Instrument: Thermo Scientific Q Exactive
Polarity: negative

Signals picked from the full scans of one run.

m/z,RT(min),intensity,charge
985.509,17.56,1.8e5,-
78.959,17.57,7.3e5,-
764.028,17.57,4.8e5,-
591.970,17.57,4.2e5,-
885.965,17.57,4.1e5,-
276.950,17.57,2.8e5,-
347.020,17.57,7.4e5,-
747.488,17.57,6.4e5,-
616.999,17.57,5.7e5,-
694.505,17.57,5.7e5,-
810.025,17.57,4.4e5,-
841.471,17.57,4.0e5,-
904.007,17.58,1.2e6,-
563.013,17.58,1.2e6,-
880.047,17.58,1.2e6,-
817.511,17.58,6.8e5,-
706.487,17.58,6.6e5,-
796.961,17.58,5.3e5,-
115.076,17.58,3.5e5,-
838.982,17.58,3.3e5,-
619.020,17.58,2.9e5,-
688.974,17.58,2.9e5,-
306.198,17.58,2.1e5,-
927.968,17.58,3.1e5,-
757.042,17.58,3.1e5,-
390.295,17.58,2.8e5,-
144.024,17.59,5.2e5,-
222.893,17.59,9.5e5,-
846.030,17.59,5.0e5,-
742.993,17.59,3.9e5,-
870.493,17.59,3.8e5,-
851.026,17.59,3.6e5,-
570.986,17.59,3.1e5,-
710.480,17.60,9.1e5,-
488.983,17.60,4.2e5,-
226.028,17.60,4.1e5,-
643.979,17.60,3.9e5,-
928.033,17.60,3.2e5,-
654.003,17.60,2.8e5,-
808.983,17.60,2.6e5,-
82.003,17.60,7.1e5,-
703.012,17.60,4.0e5,-
787.988,17.61,1.1e6,2
817.009,17.61,9.6e5,-
862.505,17.61,6.6e5,-
874.486,17.61,5.6e5,-
800.470,17.61,3.7e5,-
734.969,17.61,3.3e5,-
981.016,17.61,3.2e5,-
652.961,17.61,3.2e5,-
468.705,17.61,7.6e5,-
986.010,17.61,7.6e5,1
776.509,17.61,6.9e5,-
685.977,17.61,6.0e5,-
860.995,17.61,5.4e5,-
616.997,17.61,5.0e5,-
764.026,17.61,4.9e5,-
537.016,17.61,4.4e5,-
905.013,17.61,4.2e5,-
550.622,17.61,4.1e5,-
580.996,17.61,3.1e5,-
265.075,17.61,2.8e5,-
931.984,17.61,2.0e5,-
750.980,17.62,1.3e6,-
305.228,17.62,8.9e5,-
612.002,17.62,8.6e5,-
891.525,17.62,6.5e5,2
741.006,17.62,5.4e5,-
592.029,17.62,4.9e5,-
602.977,17.62,4.2e5,-
605.017,17.62,3.9e5,-
845.964,17.62,3.7e5,-
595.491,17.62,2.8e5,-
469.343,17.62,2.7e5,-
520.974,17.62,2.6e5,-
686.518,17.62,1.3e6,2
692.973,17.62,9.2e5,-
799.046,17.62,6.3e5,-
644.974,17.62,5.4e5,-
728.021,17.62,5.2e5,-
424.982,17.62,3.2e5,-
645.517,17.63,1.2e6,2
859.011,17.63,4.7e5,-
985.506,17.63,4.0e5,-
881.048,17.63,3.5e5,-
636.043,17.63,3.2e5,-
895.018,17.63,1.3e6,-
455.014,17.63,5.9e5,-
726.979,17.63,4.7e5,-
810.024,17.63,4.4e5,-
783.995,17.63,3.6e5,-
920.545,17.63,3.4e5,-
554.489,17.63,3.3e5,-
849.983,17.63,2.0e5,-
698.499,17.64,1.5e6,-
739.501,17.64,1.2e6,-
653.003,17.64,9.0e5,-
850.524,17.64,8.2e5,-
833.484,17.64,5.8e5,-
973.026,17.64,4.8e5,-
513.488,17.64,3.3e5,-
469.419,17.64,2.3e5,-
223.148,17.64,9.9e5,-
387.319,17.64,5.1e5,-
932.527,17.64,4.1e5,-
387.271,17.65,1.6e6,1
756.038,17.65,1.3e6,1
780.503,17.65,1.1e6,2
944.007,17.65,9.0e5,2
603.973,17.65,7.0e5,-
140.798,17.65,5.5e5,-
472.037,17.65,4.1e5,-
636.492,17.65,3.3e5,-
788.489,17.65,6.5e5,-
715.539,17.65,5.6e5,-
488.983,17.65,2.8e5,-
657.498,17.66,1.5e6,-
850.023,17.66,1.5e6,-
143.023,17.66,9.5e5,-
821.503,17.66,9.0e5,-
914.984,17.66,8.1e5,-
469.351,17.66,8.0e5,-
838.042,17.66,7.5e5,2
756.541,17.66,5.9e5,-
740.977,17.66,5.6e5,-
562.971,17.66,5.3e5,-
951.993,17.66,4.8e5,-
551.444,17.66,4.7e5,-
805.528,17.66,4.2e5,-
633.541,17.66,3.4e5,-
695.005,17.66,3.3e5,-
785.016,17.66,3.1e5,-
673.997,17.66,2.7e5,-
904.980,17.66,2.6e5,-
744.013,17.66,2.4e5,-
373.011,17.66,9.3e5,-
735.506,17.66,6.5e5,-
592.029,17.66,5.2e5,-
674.538,17.66,5.1e5,-
522.011,17.66,4.3e5,-
879.545,17.66,3.8e5,-
764.527,17.66,3.3e5,-
881.971,17.67,5.6e5,-
429.023,17.67,4.5e5,-
818.010,17.67,3.4e5,-
910.992,17.67,7.6e5,1
932.025,17.67,6.3e5,-
887.029,17.67,3.3e5,-
621.997,17.67,3.0e5,-
283.961,17.67,2.9e5,-
776.007,17.68,1.2e6,-
891.024,17.68,9.0e5,-
940.011,17.68,5.8e5,-
797.541,17.68,5.8e5,-
829.489,17.68,5.0e5,-
920.044,17.68,4.8e5,-
587.474,17.68,4.8e5,-
803.962,17.68,4.8e5,-
915.485,17.68,4.2e5,-
956.486,17.68,4.2e5,-
521.970,17.68,3.6e5,-
961.548,17.68,3.6e5,-
718.961,17.68,3.4e5,-
899.510,17.68,3.3e5,-
304.820,17.68,9.0e5,-
873.985,17.68,7.9e5,-
674.037,17.68,7.5e5,-
899.011,17.68,7.3e5,-
386.735,17.68,5.5e5,-
779.962,17.68,2.8e5,-
550.613,17.68,2.6e5,-
676.991,17.68,2.3e5,-
918.980,17.69,1.6e6,-
862.004,17.69,1.3e6,-
735.006,17.69,1.2e6,-
222.893,17.69,9.6e5,-
751.480,17.69,6.8e5,-
846.030,17.69,5.5e5,-
723.025,17.69,4.8e5,-
759.468,17.69,4.4e5,-
911.493,17.69,4.1e5,2
928.032,17.69,3.7e5,-
896.019,17.69,3.7e5,1
893.953,17.69,3.4e5,-
468.641,17.69,2.9e5,-
468.700,17.69,5.8e5,-
977.019,17.69,5.6e5,-
635.962,17.69,5.4e5,-
693.963,17.69,4.0e5,-
128.005,17.69,3.2e5,-
651.012,17.70,7.6e5,-
992.994,17.70,3.7e5,-
569.006,17.70,1.0e6,-
591.969,17.70,5.3e5,-
694.004,17.71,1.5e6,-
140.888,17.71,1.1e6,-
223.147,17.71,9.6e5,-
758.966,17.71,8.6e5,-
837.979,17.71,7.5e5,-
265.017,17.71,5.8e5,-
387.316,17.71,4.7e5,-
602.976,17.71,4.4e5,-
837.476,17.71,4.1e5,-
876.966,17.71,2.7e5,-
127.997,17.72,1.4e6,-
828.989,17.72,1.1e6,1
701.991,17.72,6.2e5,-
919.980,17.72,4.3e5,-
783.994,17.72,4.1e5,-
553.959,17.72,3.8e5,-
824.995,17.72,3.8e5,-
755.474,17.72,3.2e5,-
743.492,17.72,2.8e5,-
865.998,17.72,2.8e5,-
139.730,17.72,2.8e5,-
142.320,17.72,2.7e5,-
511.026,17.72,2.5e5,-
386.780,17.72,1.2e6,-
541.978,17.72,1.2e6,-
78.959,17.72,9.1e5,-
713.971,17.72,8.9e5,-
606.997,17.72,6.7e5,-
725.951,17.72,5.1e5,-
624.982,17.72,4.5e5,-
612.503,17.72,4.1e5,-
877.976,17.72,3.9e5,-
721.958,17.72,3.8e5,-
811.947,17.72,3.4e5,-
665.484,17.73,8.0e5,2
795.974,17.73,4.8e5,-
848.955,17.73,3.7e5,-
889.958,17.73,3.6e5,-
852.950,17.73,1.1e6,-
631.968,17.73,8.5e5,-
676.964,17.73,8.0e5,2
82.003,17.73,7.8e5,-
544.940,17.73,6.4e5,-
942.938,17.73,6.3e5,-
786.920,17.73,4.7e5,-
502.975,17.73,4.5e5,-
807.955,17.73,4.1e5,-
660.989,17.73,4.1e5,-
742.992,17.73,4.0e5,-
626.943,17.73,4.0e5,-
794.965,17.73,3.7e5,-
838.954,17.73,3.4e5,-
389.005,17.73,3.3e5,-
651.964,17.73,3.3e5,-
124.002,17.73,2.9e5,-
770.947,17.74,1.3e6,1
223.129,17.74,1.1e6,-
934.952,17.74,7.7e5,1
673.973,17.74,7.2e5,1
305.199,17.74,7.1e5,-
583.481,17.74,7.0e5,2
304.821,17.74,6.6e5,-
486.982,17.74,6.4e5,-
443.996,17.74,5.9e5,-
157.123,17.74,4.6e5,-
860.937,17.74,4.6e5,-
766.954,17.74,4.4e5,-
520.973,17.74,4.2e5,-
387.277,17.74,4.0e5,-
592.968,17.74,4.0e5,-
643.949,17.74,3.4e5,-
733.938,17.74,3.4e5,-
142.076,17.74,3.3e5,-
402.741,17.74,3.2e5,-
444.991,17.74,3.1e5,-
714.472,17.74,2.9e5,-
815.942,17.74,2.8e5,-
611.961,17.74,2.7e5,-
142.322,17.74,2.7e5,-
156.915,17.74,2.6e5,-
763.961,17.74,2.2e5,-
650.986,17.74,6.5e5,-
778.934,17.74,4.9e5,-
692.938,17.74,4.3e5,-
632.953,17.74,3.2e5,-
673.471,17.74,3.1e5,-
755.975,17.75,6.1e5,-
684.950,17.75,5.1e5,-
305.224,17.75,4.4e5,-
512.957,17.75,3.2e5,-
688.944,17.75,1.3e6,-
516.951,17.75,5.9e5,-
561.974,17.75,5.2e5,-
594.961,17.75,5.1e5,-
420.972,17.75,4.9e5,-
639.955,17.75,4.8e5,-
501.980,17.75,4.4e5,-
280.985,17.75,4.2e5,-
602.948,17.75,3.4e5,-
569.962,17.75,3.2e5,-
502.957,17.75,2.9e5,-
387.316,17.75,2.6e5,-
606.941,17.76,1.1e6,-
462.938,17.76,8.6e5,-
598.954,17.76,7.5e5,-
442.935,17.76,7.0e5,-
630.959,17.76,5.7e5,-
674.949,17.76,5.5e5,-
540.969,17.76,5.2e5,-
712.962,17.76,4.9e5,-
584.958,17.76,4.6e5,-
696.931,17.76,3.9e5,-
756.951,17.76,3.4e5,-
427.964,17.76,3.1e5,-
404.979,17.76,2.5e5,-
666.960,17.76,2.4e5,-
542.967,17.76,2.4e5,-
648.925,17.76,2.2e5,-
471.956,17.76,2.2e5,-
376.963,17.76,1.4e6,-
458.966,17.76,1.3e6,-
568.985,17.76,1.1e6,1
254.968,17.76,8.3e5,-
222.895,17.76,4.1e5,-
504.970,17.76,3.0e5,-
304.823,17.76,2.7e5,-
412.991,17.76,2.7e5,-
708.945,17.76,2.5e5,-
646.934,17.76,2.2e5,-
728.936,17.76,2.1e5,-
545.971,17.76,2.1e5,-
294.960,17.77,6.8e5,-
548.956,17.77,6.1e5,1
358.953,17.77,5.1e5,-
213.086,17.77,3.6e5,-
265.075,17.77,3.1e5,-
576.973,17.77,2.9e5,-
868.924,17.77,2.2e5,-
608.941,17.77,1.9e5,-
524.938,17.77,7.4e5,-
223.146,17.77,4.7e5,-
329.988,17.77,4.3e5,-
181.086,17.77,2.6e5,-
222.916,17.78,9.9e5,-
304.858,17.78,5.7e5,-
120.017,17.78,4.4e5,-
225.994,17.78,3.4e5,-
99.038,17.78,3.2e5,-
704.918,17.78,2.5e5,-
386.789,17.78,2.4e5,-
159.992,17.78,2.3e5,-
428.959,17.78,2.2e5,-
564.930,17.78,1.9e5,-
180.038,17.78,4.1e5,-
622.916,17.78,2.9e5,-
159.965,17.78,2.4e5,-
561.946,17.78,2.0e5,-
560.914,17.78,2.0e5,-
548.899,17.78,1.8e5,-
482.928,17.78,1.8e5,-
380.935,17.79,1.4e6,-
298.932,17.79,1.4e6,-
196.983,17.79,1.3e6,-
450.980,17.79,9.0e5,1
384.951,17.79,7.0e5,-
466.954,17.79,6.6e5,-
156.929,17.79,6.4e5,-
197.049,17.79,6.3e5,-
166.983,17.79,5.9e5,-
614.929,17.79,5.1e5,-
360.932,17.79,5.0e5,-
141.966,17.79,4.1e5,-
592.946,17.79,3.0e5,-
566.922,17.79,2.9e5,-
180.931,17.79,2.7e5,-
98.975,17.79,2.7e5,-
484.920,17.79,2.5e5,-
221.031,17.79,2.0e5,-
570.963,17.79,1.9e5,-
137.028,17.79,1.8e5,-
158.970,17.79,4.5e5,-
468.945,17.79,3.1e5,-
532.925,17.79,2.7e5,-
396.908,17.79,2.3e5,-
478.911,17.79,2.0e5,-
114.980,17.80,3.4e5,-
227.005,17.80,3.3e5,-
248.986,17.80,2.4e5,-
345.962,17.80,1.8e5,-
368.977,17.80,1.4e6,-
106.041,17.80,8.2e5,-
434.948,17.80,5.0e5,-
100.010,17.80,4.6e5,-
142.075,17.80,3.9e5,-
240.973,17.80,3.2e5,-
510.943,17.80,2.5e5,-
346.938,17.80,2.1e5,-
314.906,17.80,2.1e5,-
276.950,17.81,8.9e5,-
450.922,17.81,3.2e5,-
494.969,17.81,2.3e5,-
89.024,17.81,1.2e6,-
196.994,17.81,4.3e5,-
402.917,17.81,2.5e5,-
75.008,17.82,8.5e5,-
162.940,17.82,5.5e5,-
